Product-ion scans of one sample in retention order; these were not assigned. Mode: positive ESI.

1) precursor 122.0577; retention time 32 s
strong (>30%): 122.0571
medium (5-30%): 112.0538
weak (<5%): 119.0428

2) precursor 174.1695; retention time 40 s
strong (>30%): 156.1394
medium (5-30%): 85.0649 89.1075 150.0144 157.1431 174.1695
weak (<5%): 86.0673 102.0841 114.0914 157.0908

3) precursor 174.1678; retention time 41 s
strong (>30%): 156.1386 174.1683
medium (5-30%): 114.0905 157.1432
weak (<5%): 85.0634 133.0428 149.9784 150.0156 151.0563 158.9164 160.0384

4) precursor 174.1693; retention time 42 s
strong (>30%): 156.1386
medium (5-30%): 150.0143 157.1415 174.1698
weak (<5%): 85.0642 114.0893 126.9988

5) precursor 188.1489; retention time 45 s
strong (>30%): 128.1063 131.1176 145.1352 188.1489
medium (5-30%): 86.0580 86.0952 113.9642 114.0896 114.9707 128.1413 129.1095 134.0113 141.9761 146.1349 170.0635 173.0503 179.0222 181.9494
weak (<5%): 88.1026 127.1200 131.9667 135.9438 146.1054 146.9624 170.1373 175.0600 181.9030 186.1072

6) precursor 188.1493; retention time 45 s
strong (>30%): 128.1077 131.1183 145.1336
medium (5-30%): 86.0963 114.0910 132.1228 169.1335 181.9535
weak (<5%): 74.9516 84.9587 100.9929 105.9389 113.0253 113.1116 114.9721 115.0959 143.9975 145.1049 146.1358 146.9576 166.0232 170.0659 172.0978 184.1082

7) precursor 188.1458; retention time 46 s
strong (>30%): 86.0954 128.1055 145.1346 188.1481
medium (5-30%): 87.0995 114.0913 118.9560 131.1201 146.1381 163.9649 169.1262 181.9495 186.1150
weak (<5%): 95.9483 97.9851 111.0073 114.0570 114.9628 127.1232 128.0818 135.9462 140.0732 142.9691 159.9657 169.0438 170.0694 170.1399 177.9758

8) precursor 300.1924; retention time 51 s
strong (>30%): 187.1062 272.0499 290.0561 295.0657 300.1940
medium (5-30%): 84.0811 120.9639 153.9472 171.9440 171.9592 186.9581 188.1124 189.9718 209.1340 211.1440 236.0246 239.0529 254.0370 266.0545 271.9915 273.0510 274.0432 277.0546 291.0596 291.9544 292.6827 296.0668 298.0794

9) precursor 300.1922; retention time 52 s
strong (>30%): 187.1090 272.0481 290.0608 295.0656 300.1928
medium (5-30%): 84.0433 85.0911 86.0952 135.9405 139.1441 139.9755 151.1470 162.0421 166.0939 174.9696 182.0872 183.1527 188.1117 195.9392 209.1398 211.1354 236.0141 239.0919 248.1335 254.0314 282.0376 291.0655 294.9305

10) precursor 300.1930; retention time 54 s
strong (>30%): 187.1077 272.0478 295.0676 300.1925
medium (5-30%): 86.0955 101.9786 111.1223 142.0887 155.9490 157.0485 188.1139 189.9763 203.1307 207.9827 211.1445 213.1581 218.0071 225.1792 230.0475 250.9350 254.0334 273.9894 277.0518 281.1100 290.0591 291.0700 295.0345 296.0689

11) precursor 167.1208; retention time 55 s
strong (>30%): 84.9598 143.9930 167.1206
medium (5-30%): 96.0445 109.0924 116.9651 120.9838 122.0959 125.9861 140.0327 149.0045 149.0660 149.1081 150.0939 151.0076 151.0251 152.9512 162.0061

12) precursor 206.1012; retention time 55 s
strong (>30%): 146.0603 188.0716
medium (5-30%): 118.0653 142.0656 144.0804 147.0659 159.0928 189.0776
weak (<5%): 115.0572 132.0845 143.0750 149.0684 160.0912 170.0625 188.0367

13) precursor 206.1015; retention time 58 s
strong (>30%): 146.0600 188.0713
medium (5-30%): 118.0651 130.0647 132.0796 143.0735 144.0819 159.0901 170.0614 189.0728 195.0016
weak (<5%): 115.0522 117.0729 142.0651 145.0868 147.0626 159.0653 190.0771

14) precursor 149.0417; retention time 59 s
strong (>30%): 87.0448 88.0394 97.0033 99.0012 100.0415 130.0264 130.0869 131.9344 142.9982 147.0284
medium (5-30%): 122.0164

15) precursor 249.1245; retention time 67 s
strong (>30%): 144.0813 158.0972 172.0781 214.0876 231.1128 232.0957 249.1216
medium (5-30%): 110.0602 132.0798 146.0615 154.0644 156.0815 157.0863 166.0652 168.0814 173.0806 175.0963 183.0301 183.0725 184.0710 190.0829 196.0788 202.0936 204.0331 215.0912 221.9137 230.8870 233.0873

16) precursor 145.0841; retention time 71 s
strong (>30%): 99.0414 117.0687 122.0175 143.0701 145.0833
medium (5-30%): 102.9691 104.0051 104.0452 115.0545 118.0734 119.0394 127.0400 128.0490 129.0302 130.0158 133.9761 135.0110 136.0060

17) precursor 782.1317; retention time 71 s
strong (>30%): 144.0819 161.1073 622.0459
medium (5-30%): 117.0647 133.9341 135.9598 145.0795 160.9322 162.1056 251.0137 292.9288 312.8805 455.9583 455.9877 459.4852 459.9404 507.6133 550.7534 577.0544 579.9818 595.8506 596.3187 618.0008 622.8577 634.0100 634.8676 652.0038 738.9398

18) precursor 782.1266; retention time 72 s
strong (>30%): 144.0814 161.1070 622.0314
medium (5-30%): 83.0183 143.0703 145.0880 161.0813 162.1115 455.0942 459.8373 477.9995 513.6919 522.2958 545.3133 592.9559 596.2582 597.0322 612.0024 613.9140 643.9979 649.8245
weak (<5%): 163.1177 326.9715 488.3515 531.9928 597.5936 618.6581 654.0475

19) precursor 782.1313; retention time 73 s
strong (>30%): 144.0819 161.1081
medium (5-30%): 145.0847 162.1100 487.8697 622.0281 622.0764
weak (<5%): 97.1023 144.0503 146.0835 161.0494 360.0269 380.8539 393.9571 453.0207 465.2507 489.4911 548.0855 578.2642 597.6936 644.2542 651.1776 651.9927 674.4781 675.9421 680.1964 695.9535 731.1336

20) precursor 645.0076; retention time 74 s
strong (>30%): 149.0577 161.0949 212.9991 246.9221 337.1052 365.1321 369.9760 404.0583 418.3359 420.4274 432.4622 438.4754 446.1361 448.9555 462.0966 477.9792 488.9020 490.0089 503.8924 518.0113 552.9976 557.2443 577.5212 582.0566 594.6438 609.3222 641.5059 645.0081

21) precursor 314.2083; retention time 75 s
strong (>30%): 149.0594
medium (5-30%): 144.0760 169.1570 183.1577 198.9931 202.0754 209.0807 215.1411 224.0507 226.9671 229.1508 245.0479 245.1021 255.0564 273.9836 277.2277 290.9642 302.9365 303.0146 308.9529 314.2090
weak (<5%): 150.0595 187.1252 263.0847 296.0783

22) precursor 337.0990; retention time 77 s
strong (>30%): 112.1109 120.0814 127.0288 131.0227 169.0598 171.1493 190.9010 190.9561 194.9043 197.9796 207.1218 212.9517 221.0409 227.0991 244.0201 269.0291 280.0770 286.9488 294.0745 301.0539 308.9348 310.6976 314.1155 316.7987 319.1989 331.2116 332.9862 335.0185

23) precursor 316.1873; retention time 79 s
strong (>30%): 149.0603
medium (5-30%): 105.0339 114.0550 153.0678 169.1342 172.1451 173.1359 176.0081 185.0931 193.0710 211.1069 215.1422 229.1507 241.1011 244.1387 263.0867 269.0095 282.9688 292.9550 294.1551 309.1175 314.2197 316.1903
weak (<5%): 105.0089 150.0593 169.0366 215.1229 261.0282

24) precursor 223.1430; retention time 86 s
strong (>30%): 223.1427
medium (5-30%): 86.0963 123.0290 129.1029 131.0830 132.0444 137.0083 138.9630 154.0932 163.0429 165.0714 166.9777 167.9552 177.9795 180.1043 184.8871 191.0582 192.0817 195.1236 198.9574 208.0026 219.0915

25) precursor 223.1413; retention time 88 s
strong (>30%): 223.1429
medium (5-30%): 100.9929 106.0681 129.9931 132.0469 148.0737 157.1308 158.0535 163.0419 166.0575 170.9591 176.0686 195.9139 198.9599 199.9990 201.1075 207.9551

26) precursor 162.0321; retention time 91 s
strong (>30%): 83.0104 105.0344 110.9770 116.0448 120.0435 121.9795 122.0555 126.0494 131.0027 144.0410 144.0816 151.0251

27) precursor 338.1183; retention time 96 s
strong (>30%): 206.1185 336.2306
medium (5-30%): 114.0908 149.0609 207.1200
weak (<5%): 107.0473 171.1512 178.0844 187.0937 188.1750 211.0025 215.0897 215.8876 232.9568 245.9796 266.9842 282.0284 309.1522 320.1160 335.7389

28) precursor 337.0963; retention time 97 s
strong (>30%): 206.1178
medium (5-30%): 114.0896 207.1197 320.9006
weak (<5%): 107.0494 112.1111 139.0743 143.0843 149.0658 172.0122 173.0949 197.1294 206.0833 243.1062 263.9948 267.1102 267.9100 273.0271 286.9226 288.0373 295.9629 302.0115 312.2696 313.2001 315.9697 318.2205 319.1957 335.1395

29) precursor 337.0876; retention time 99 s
strong (>30%): 206.1167
medium (5-30%): 81.0678 114.0895 131.0035 140.0679 141.0860 145.1007 148.0540 163.0428 168.0451 173.0902 187.0886 200.0030 205.1227 207.1060 221.0862 238.9834 243.9368 246.8833 252.1094 259.0306 268.0068 273.0185 276.9038 302.9156 320.1605 329.2226 333.9324

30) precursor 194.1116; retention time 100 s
strong (>30%): 74.9552 107.9582 125.0600 135.0409 143.9803 158.9966 165.1045 170.9594 178.1084 182.1160 185.0464 188.9729

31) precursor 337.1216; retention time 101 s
strong (>30%): 99.9921 114.0746 144.0592 145.0959 152.0709 165.0099 167.0706 171.1586 182.9778 197.1225 206.1203 208.9517 216.9989 219.0133 258.2432 260.1839 264.0743 275.1519 279.1615 286.9221 300.1594 304.9081 308.1233 321.1471 327.0682 329.8944 331.2094 335.1407

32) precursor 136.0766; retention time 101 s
strong (>30%): 136.0745
medium (5-30%): 97.9889 105.0322 118.0579 119.0468 133.0288

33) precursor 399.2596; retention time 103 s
strong (>30%): 187.1106
medium (5-30%): 97.0391 136.0272 136.0529 136.0748 151.1457 163.0760 188.1114 197.0111 200.9513 217.1313 224.9423 244.8986 255.9558 274.0313 296.9401 299.1634 327.9695 332.9634 337.1078 338.0020 355.2595 357.2560 358.0134 359.7250 381.2680 383.1085 394.9557

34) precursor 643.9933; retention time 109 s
strong (>30%): 126.0597 165.9948 197.0204 224.9418 226.0906 267.1280 317.9669 350.8434 355.0548 374.0555 384.8485 386.0600 388.2278 405.7716 436.7405 440.4652 450.8402 470.2955 517.1071 526.4366 538.1526 542.5667 551.9677 555.5648 567.0694 569.2947 579.5535 640.9967

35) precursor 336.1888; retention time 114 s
strong (>30%): 120.0812 219.1525 247.1455
medium (5-30%): 84.0486 117.9855 129.1038 130.0695 136.0725 147.1168 167.0335 176.0736 180.9701 188.1263 193.9973 206.1221 211.1998 213.0931 218.8746 219.0257 220.1543 231.9151 248.1163 248.1459 280.8071 303.2411 326.1523 332.0629 333.0066

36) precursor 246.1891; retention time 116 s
strong (>30%): 86.0963
medium (5-30%): 132.1029
weak (<5%): 113.0854 158.9932 161.1284 167.0218 169.1260 181.1389 189.0627 195.0274 195.1129 196.1739 199.1818 200.1859 209.0116 210.0212 210.9298 216.1258 218.9524 219.0167 221.0889 225.1661 228.8999 232.0678 237.0219 240.9130

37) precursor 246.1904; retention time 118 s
strong (>30%): 86.0958
medium (5-30%): 87.1020 132.1007 133.1009 136.0730 163.0194 168.1067 169.0895 199.1834 201.0808 204.9565 206.1105 216.0616 219.0390 237.0278 246.1943
weak (<5%): 98.9869 120.0845 147.1117 172.0292 177.0800 178.9898 200.1828 210.0377 237.0560 238.0162

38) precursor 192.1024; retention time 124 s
strong (>30%): 192.1005
medium (5-30%): 99.0413 116.9645 126.9510 134.0954 135.0460 139.9801 146.9784 150.0912 165.0133 167.9744

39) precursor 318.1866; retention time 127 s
strong (>30%): 84.0808 85.0286 95.0841 110.0754 119.0416 129.1081 139.0793 140.0695 141.0670 143.1204 150.0675 157.0858 159.1134 175.0919 185.0097 193.0419 201.1274 210.8743 215.0237 215.1412 241.1016 250.0111 251.1575 282.1051 295.1268 306.0847 312.6825
medium (5-30%): 120.0802

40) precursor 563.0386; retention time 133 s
strong (>30%): 293.0136
medium (5-30%): 156.0135 271.0367 294.0192 295.0106 311.0239
weak (<5%): 169.0941 185.0891 185.1262 215.2541 290.0072 290.1266 293.9863 307.1415 310.9913 312.0327 326.0845 335.0454 372.1888 381.6571 414.0396 427.1922 447.3680 479.3957 505.9304 521.8847 533.0798 560.2847

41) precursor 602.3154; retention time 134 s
strong (>30%): 602.3118
medium (5-30%): 101.0720 127.0814 140.0112 194.1291 196.1429 229.1488 242.1511 271.0731 282.1427 287.0891 319.9400 322.1929 329.1413 333.1425 345.0058 358.1646 371.1603 372.7458 468.2079 469.2132 496.3257 550.2493 563.2679 582.3193 584.3041 584.4845 600.3018

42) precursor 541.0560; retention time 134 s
strong (>30%): 156.0118 271.0320
medium (5-30%): 172.1593 243.0865 272.0343 273.0281 318.9409 374.0269
weak (<5%): 92.0377 117.0285 120.0796 145.0461 196.9846 232.1322 315.9464 327.9897 363.0104 378.1116 392.8890 427.0594 450.5276 453.1284 487.9476 495.9182 518.9788 538.7206 539.3042 539.3555

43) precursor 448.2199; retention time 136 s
strong (>30%): 263.1417
medium (5-30%): 104.0518 136.0732 149.0585 217.1325 221.0932 227.0301 236.0933 243.0071 247.1587 264.1449 276.1223 299.7130 306.1082 306.1800 320.0140 333.0028 337.2324 362.1819 368.0526 377.0280 389.1300 391.8889 395.2958 417.1188 422.1417 427.3492 448.2132

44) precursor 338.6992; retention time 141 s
strong (>30%): 337.1078
medium (5-30%): 85.0278 86.0948 129.1030 133.0662 143.1209 173.1290 229.1602 306.8105 329.6864 337.0481
weak (<5%): 99.0867 101.0698 136.0704 136.9950 174.1371 201.1235 202.1298 207.0803 220.1426 238.0947 246.9614 265.1907 277.0592 278.9534 286.9905 317.1978 318.0411

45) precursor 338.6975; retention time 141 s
strong (>30%): 337.1059
medium (5-30%): 129.1006 132.1038 173.1294 329.6928 338.6940
weak (<5%): 84.0792 91.0554 130.9308 131.0777 151.0780 170.1390 183.0736 187.1376 192.1296 218.9359 225.1388 232.1326 257.1296 270.1284 272.0956 304.0911 313.1966 321.6788 327.6505 332.2150 335.1739 337.0147

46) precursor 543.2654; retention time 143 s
strong (>30%): 279.1335
medium (5-30%): 75.0454 149.0649 193.9770 195.0905 240.1678 247.0916 266.0629 271.0086 280.1451 302.0877 306.8603 309.9216 325.1326 337.1078 380.9843 395.7153 400.0307 437.6581 449.9854 452.0251 493.1972 497.6063 519.0927 525.4337 540.2942 540.3502 541.2599

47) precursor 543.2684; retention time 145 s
strong (>30%): 279.1352
medium (5-30%): 170.0965 229.1529 280.1388 281.1426 336.2023 361.2046 430.8753 449.1234 487.9862 500.4619 503.8073 541.2420 543.2642
weak (<5%): 96.0454 162.0539 296.1392 351.1897 358.3018 385.1143 399.8363 482.1975 507.9387 520.2673 522.8502 533.7759 536.7559 540.6689

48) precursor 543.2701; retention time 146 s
strong (>30%): 279.1357
medium (5-30%): 229.1578 280.1407 337.2059 344.3001 385.1379 386.0119 439.1599 543.2696
weak (<5%): 101.0717 110.0719 139.0710 173.1349 178.0807 187.0757 193.1420 203.1281 226.9537 255.9409 270.8842 281.1396 282.9897 325.1311 348.6527 440.1607 491.7590 507.5217 524.7175

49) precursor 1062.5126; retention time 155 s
strong (>30%): 668.2892 685.3163 784.3828 785.3906 1062.5168
medium (5-30%): 199.1458 284.0885 286.1434 301.1170 309.1190 355.1601 370.2074 399.1349 484.2795 499.2508 515.2126 542.1942 569.2105 570.2307 586.2482 625.0786 676.1830 686.3099 751.0211 756.3825 767.3530 767.3945 837.6643

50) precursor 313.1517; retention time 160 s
strong (>30%): 120.0801 149.0601 229.0396 313.1513
medium (5-30%): 88.0994 91.0520 104.0618 118.0879 121.0858 146.0987 149.0068 163.0062 167.0293 187.0267 192.9261 193.0175 205.0390 211.0263 212.0854 230.0409 232.2701 250.1099 253.1719 261.0534 285.0662 302.6799 311.0569 311.1673

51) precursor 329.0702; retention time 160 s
strong (>30%): 329.0694
medium (5-30%): 183.0567 187.0312 193.0166 211.0246 229.0388 247.0566 307.0165 327.0322
weak (<5%): 84.0494 119.0878 123.0408 143.1042 152.0131 180.1117 198.0188 205.0369 213.0335 216.1001 228.1440 242.0812 265.1441 279.1238 285.0403 303.1521 309.0208 312.1580 326.0823

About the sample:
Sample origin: Homo sapiens
MS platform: impact
Extract: ethanol-water (9:1)
Time: day 12
Clinical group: healthy
Material: feces
Method: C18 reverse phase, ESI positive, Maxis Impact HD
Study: Malawi Legume Study
Keywords: Stool, metabolomics
